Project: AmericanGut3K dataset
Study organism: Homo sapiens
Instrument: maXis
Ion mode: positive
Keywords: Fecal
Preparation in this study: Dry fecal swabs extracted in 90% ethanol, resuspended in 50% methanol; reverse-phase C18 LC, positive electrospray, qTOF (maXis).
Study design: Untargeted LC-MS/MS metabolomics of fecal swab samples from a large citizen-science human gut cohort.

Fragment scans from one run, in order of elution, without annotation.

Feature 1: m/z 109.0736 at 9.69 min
108.0555 ... 12
109.0754 ... 100

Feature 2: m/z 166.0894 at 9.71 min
83.0590 ... 13
84.0475 ... 5
123.0816 ... 4
124.0870 ... 100
125.0784 ... 7
126.0767 ... 2
148.0871 ... 11
152.0876 ... 2

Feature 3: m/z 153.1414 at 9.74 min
84.0645 ... 4
111.0920 ... 4
124.0841 ... 6
125.1082 ... 5
126.0525 ... 6
134.0979 ... 7
135.0576 ... 4
137.0979 ... 6
153.1385 ... 100

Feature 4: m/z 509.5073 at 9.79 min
93.0703 ... 12
218.9222 ... 10
225.2301 ... 11
254.2475 ... 100
255.2491 ... 11
256.2482 ... 11
281.2985 ... 23
282.2805 ... 63
283.2939 ... 15
284.3351 ... 12
299.3025 ... 14
327.3390 ... 11
499.3380 ... 14
506.3363 ... 20
507.2784 ... 11
507.5660 ... 15
507.8188 ... 19
509.5074 ... 84

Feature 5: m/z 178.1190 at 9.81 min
91.0499 ... 7
110.0825 ... 5
119.0487 ... 18
122.0595 ... 5
137.1057 ... 6
161.1084 ... 5
162.0709 ... 5
178.1223 ... 100

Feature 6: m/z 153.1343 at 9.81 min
84.0843 ... 6
111.0883 ... 5
125.0777 ... 6
125.0990 ... 5
153.1376 ... 100

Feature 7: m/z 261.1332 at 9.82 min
90.9750 ... 4
126.0197 ... 6
138.1023 ... 3
139.1067 ... 6
177.1090 ... 4
205.0511 ... 5
261.1292 ... 100

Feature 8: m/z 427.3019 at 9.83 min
90.9799 ... 9
142.0583 ... 7
171.0120 ... 7
190.9041 ... 8
197.0778 ... 12
211.0440 ... 5
257.1463 ... 6
363.0064 ... 5
371.1469 ... 9
425.1917 ... 6
425.2816 ... 7
427.3040 ... 100

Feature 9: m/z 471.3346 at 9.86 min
150.0357 ... 42
156.0133 ... 52
163.9963 ... 48
218.9373 ... 44
289.1360 ... 46
301.0149 ... 63
315.1330 ... 40
321.1068 ... 38
370.1577 ... 52
400.9830 ... 40
430.0148 ... 88
468.2410 ... 44
468.9659 ... 40
469.2047 ... 100
469.3414 ... 46
469.4333 ... 40

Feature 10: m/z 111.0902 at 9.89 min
83.0621 ... 6
88.0022 ... 3
97.0076 ... 5
111.0920 ... 100

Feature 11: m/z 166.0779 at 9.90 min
84.0462 ... 6
122.0711 ... 2
123.1149 ... 2
124.0866 ... 100
125.0767 ... 11
147.0967 ... 2
148.0883 ... 11
149.0722 ... 2
150.0631 ... 3
152.0689 ... 3

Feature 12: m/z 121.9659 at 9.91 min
96.0817 ... 4
121.9658 ... 100

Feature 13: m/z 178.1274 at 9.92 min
109.0785 ... 34
119.0480 ... 100
120.0786 ... 39
126.0592 ... 17
137.0844 ... 17
137.1061 ... 47
138.0982 ... 33
160.0834 ... 23
176.1105 ... 26

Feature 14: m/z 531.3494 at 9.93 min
200.1600 ... 29
241.0836 ... 39
283.2629 ... 27
319.1463 ... 21
334.3041 ... 48
393.1899 ... 23
445.0623 ... 35
510.4100 ... 25
511.3577 ... 27
528.5082 ... 27
529.3823 ... 100

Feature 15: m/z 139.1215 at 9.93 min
81.0577 ... 100
97.0757 ... 52
98.0932 ... 41
99.0540 ... 51
99.0796 ... 42
110.0719 ... 32
121.0821 ... 45
122.0704 ... 48
139.1213 ... 73

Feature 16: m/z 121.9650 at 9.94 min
105.0486 ... 3
105.0707 ... 4
121.9656 ... 100

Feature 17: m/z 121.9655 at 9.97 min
108.9398 ... 5
121.9659 ... 100

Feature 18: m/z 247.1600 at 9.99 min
80.9458 ... 5
124.0326 ... 5
124.0873 ... 100
125.0906 ... 19
130.9264 ... 4
148.0835 ... 7
165.1104 ... 8
205.0697 ... 4

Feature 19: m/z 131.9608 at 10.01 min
86.0971 ... 30
121.9382 ... 5
121.9646 ... 100
131.9585 ... 7

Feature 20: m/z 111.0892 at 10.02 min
110.0730 ... 37
111.0501 ... 8
111.0721 ... 37
111.0910 ... 100

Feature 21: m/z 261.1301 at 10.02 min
116.0136 ... 4
126.0252 ... 3
184.0855 ... 3
203.1147 ... 3
218.1441 ... 4
261.1297 ... 100

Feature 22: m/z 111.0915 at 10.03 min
93.0016 ... 7
100.9501 ... 5
111.0914 ... 100

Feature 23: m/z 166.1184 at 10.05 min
83.0623 ... 4
85.0494 ... 2
86.0600 ... 2
123.0782 ... 2
124.0870 ... 100
125.0823 ... 9
126.0982 ... 4
148.0881 ... 5
149.0903 ... 2
163.9657 ... 2

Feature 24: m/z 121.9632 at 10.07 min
82.0645 ... 3
103.9545 ... 3
105.0683 ... 9
121.9654 ... 100

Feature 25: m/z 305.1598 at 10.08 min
91.0595 ... 30
97.1029 ... 24
107.9650 ... 24
134.1011 ... 17
158.9947 ... 14
165.1620 ... 19
168.0363 ... 19
187.1211 ... 21
190.0176 ... 16
191.0170 ... 36
212.2377 ... 100
213.2343 ... 22
246.1779 ... 20
247.0093 ... 17
248.0388 ... 22
257.9961 ... 20
299.9237 ... 15
303.1428 ... 97

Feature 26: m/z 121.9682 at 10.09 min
95.0618 ... 4
105.0673 ... 3
121.9661 ... 100

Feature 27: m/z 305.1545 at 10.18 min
90.9772 ... 4
91.0558 ... 3
140.9716 ... 3
142.9338 ... 3
154.1649 ... 3
168.0359 ... 6
170.0322 ... 3
180.1198 ... 5
190.0189 ... 2
212.2406 ... 10
239.8859 ... 4
259.0103 ... 3
287.2082 ... 3
290.1427 ... 3
303.1383 ... 10
303.1733 ... 3
305.1590 ... 100

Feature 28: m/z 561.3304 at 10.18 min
87.0441 ... 11
101.0681 ... 7
124.0853 ... 8
207.0319 ... 6
251.0636 ... 10
282.2925 ... 13
397.2102 ... 10
410.1785 ... 8
447.3123 ... 7
460.4836 ... 7
505.2769 ... 8
515.3282 ... 22
544.2314 ... 8
558.5133 ... 8
559.1284 ... 13
559.3808 ... 100
559.5214 ... 31
561.3270 ... 73

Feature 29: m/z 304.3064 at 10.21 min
104.0070 ... 58
162.1148 ... 42
168.0342 ... 62
190.0232 ... 41
190.9327 ... 32
212.2416 ... 99
216.1273 ... 43
222.9814 ... 25
245.1128 ... 42
262.1708 ... 46
263.1035 ... 25
301.7393 ... 25
302.3014 ... 100

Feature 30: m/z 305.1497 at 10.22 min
91.0532 ... 41
104.0074 ... 19
146.9137 ... 16
163.1509 ... 19
168.0345 ... 19
212.2379 ... 100
213.2445 ... 56
219.1243 ... 15
303.1398 ... 14

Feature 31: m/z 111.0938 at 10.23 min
80.9385 ... 4
100.9467 ... 5
111.0914 ... 100

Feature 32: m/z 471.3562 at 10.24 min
138.9815 ... 100
198.0143 ... 89
389.2068 ... 94
435.2196 ... 46
468.3719 ... 54
468.4256 ... 89
468.5354 ... 77

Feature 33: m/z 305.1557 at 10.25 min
90.9747 ... 6
91.0533 ... 11
113.0544 ... 7
134.0910 ... 6
168.0186 ... 4
212.2379 ... 19
215.0022 ... 5
237.9802 ... 4
303.1385 ... 11
305.1539 ... 100

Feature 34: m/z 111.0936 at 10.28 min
108.5186 ... 5
109.5134 ... 5
111.0920 ... 100

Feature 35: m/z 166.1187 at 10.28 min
83.0608 ... 10
84.0350 ... 3
107.0601 ... 3
124.0858 ... 100
125.0907 ... 14
148.0877 ... 5
150.0635 ... 6

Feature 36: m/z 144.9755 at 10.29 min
121.9658 ... 100
122.9691 ... 3
131.9616 ... 21

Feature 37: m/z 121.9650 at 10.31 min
98.9527 ... 4
121.9658 ... 100

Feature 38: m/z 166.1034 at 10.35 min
83.0596 ... 3
84.0446 ... 3
85.0384 ... 3
86.0621 ... 4
123.0905 ... 3
124.0869 ... 100
125.0850 ... 13
148.0833 ... 6

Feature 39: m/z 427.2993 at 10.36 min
101.0723 ... 6
189.0190 ... 8
425.0052 ... 6
427.3053 ... 100

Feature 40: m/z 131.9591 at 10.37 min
86.0943 ... 32
121.9651 ... 100
131.9597 ... 15

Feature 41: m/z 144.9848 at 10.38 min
121.9660 ... 100
122.9700 ... 2
123.9666 ... 2
131.9618 ... 23
144.9828 ... 45

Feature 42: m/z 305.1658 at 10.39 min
91.0585 ... 100
104.0073 ... 51
190.0172 ... 69
212.2358 ... 98
213.2473 ... 47
258.0062 ... 31
264.9844 ... 51
287.1023 ... 47
303.1395 ... 67

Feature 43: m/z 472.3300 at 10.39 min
166.8645 ... 38
169.1688 ... 41
200.9515 ... 25
235.0183 ... 23
322.8902 ... 37
371.2328 ... 23
377.1732 ... 28
412.3816 ... 18
469.3059 ... 20
469.4732 ... 22
470.3318 ... 18
472.3360 ... 100

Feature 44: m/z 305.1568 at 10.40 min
168.0357 ... 18
169.0365 ... 7
186.9897 ... 4
190.0180 ... 10
198.2277 ... 8
212.1075 ... 5
212.2378 ... 11
258.0061 ... 6
303.1006 ... 5
305.1588 ... 100

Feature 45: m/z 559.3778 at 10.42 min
89.0566 ... 8
124.0842 ... 8
179.1073 ... 7
223.0588 ... 8
333.3016 ... 5
357.1846 ... 5
391.1526 ... 6
519.9113 ... 5
556.4395 ... 5
556.4929 ... 12
556.8918 ... 8
557.1549 ... 7
557.4453 ... 4
557.5463 ... 7
557.5868 ... 5
559.3788 ... 100

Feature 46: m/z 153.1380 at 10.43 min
111.0907 ... 5
153.1382 ... 100

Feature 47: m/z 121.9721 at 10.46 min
120.9903 ... 4
121.0767 ... 3
121.9656 ... 100
122.0685 ... 11
122.0931 ... 11

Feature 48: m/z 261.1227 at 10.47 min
90.9743 ... 100
132.9864 ... 66
215.1310 ... 84

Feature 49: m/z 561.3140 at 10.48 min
148.0847 ... 5
219.2118 ... 9
255.1553 ... 5
261.1441 ... 7
282.2258 ... 6
282.2631 ... 6
297.2870 ... 5
391.0854 ... 6
411.2757 ... 8
439.1533 ... 6
455.9997 ... 5
496.9815 ... 5
503.3198 ... 6
515.3201 ... 20
557.5764 ... 5
559.2112 ... 6
559.3825 ... 100
559.5223 ... 55

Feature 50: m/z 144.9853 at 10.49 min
121.9659 ... 100
123.9652 ... 4
131.9614 ... 18
144.9815 ... 34

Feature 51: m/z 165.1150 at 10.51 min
83.0608 ... 3
84.0456 ... 4
123.0902 ... 2
124.0874 ... 100
125.0881 ... 8
125.9205 ... 2
137.1031 ... 4
147.0954 ... 2
148.0870 ... 6
